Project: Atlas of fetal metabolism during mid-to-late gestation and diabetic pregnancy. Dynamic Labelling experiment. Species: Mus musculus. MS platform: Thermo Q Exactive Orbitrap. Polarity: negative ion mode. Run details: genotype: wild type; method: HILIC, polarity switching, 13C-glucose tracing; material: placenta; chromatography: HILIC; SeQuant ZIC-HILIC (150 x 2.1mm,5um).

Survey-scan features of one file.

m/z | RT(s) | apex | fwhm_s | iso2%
439.0754 | 463 | 2.5e4 | 16 | -
144.1097 | 463 | 2.0e4 | 29 | -
116.9582 | 463 | 1.8e4 | 86 | -
187.9986 | 466 | 1.9e5 | 19 | -
576.1372 | 466 | 1.9e5 | 16 | -
314.0617 | 466 | 1.6e5 | 19 | -
616.1762 | 466 | 1.5e5 | 13 | -
619.1457 | 466 | 1.5e5 | 16 | -
264.1083 | 466 | 1.2e5 | 19 | -
585.1659 | 466 | 1.1e5 | 16 | -
578.1436 | 466 | 9.9e4 | 16 | -
860.1930 | 466 | 8.9e4 | 16 | -
286.0807 | 466 | 8.4e4 | 29 | -
598.1189 | 466 | 8.4e4 | 16 | -
516.1188 | 466 | 8.1e4 | 13 | -
649.1927 | 466 | 7.7e4 | 16 | -
882.1746 | 466 | 7.7e4 | 13 | -
888.1948 | 466 | 7.1e4 | 13 | -
302.0539 | 466 | 6.5e4 | 16 | -
190.0055 | 466 | 6.4e4 | 13 | -
292.0968 | 466 | 5.8e4 | 13 | -
167.0159 | 466 | 4.9e4 | 13 | -
286.0237 | 466 | 4.4e4 | 19 | -
137.9852 | 466 | 4.2e4 | 22 | -
286.0853 | 466 | 3.8e4 | 16 | -
618.1490 | 466 | 3.7e4 | 13 | -
132.8665 | 466 | 3.7e4 | 35 | -
311.0516 | 466 | 2.9e4 | 13 | -
108.9951 | 466 | 2.6e4 | 13 | -
106.9794 | 466 | 2.5e4 | 13 | -
471.1036 | 469 | 1.6e5 | 13 | -
306.0829 | 469 | 1.3e5 | 19 | -
453.0976 | 469 | 1.1e5 | 25 | -
633.1425 | 469 | 1.1e5 | 16 | -
136.0060 | 469 | 1.1e5 | 22 | -
145.0493 | 469 | 8.3e4 | 25 | -
346.0738 | 469 | 7.9e4 | 16 | -
396.0527 | 469 | 6.2e4 | 19 | -
599.1687 | 469 | 6.0e4 | 13 | -
389.0364 | 469 | 5.6e4 | 19 | -
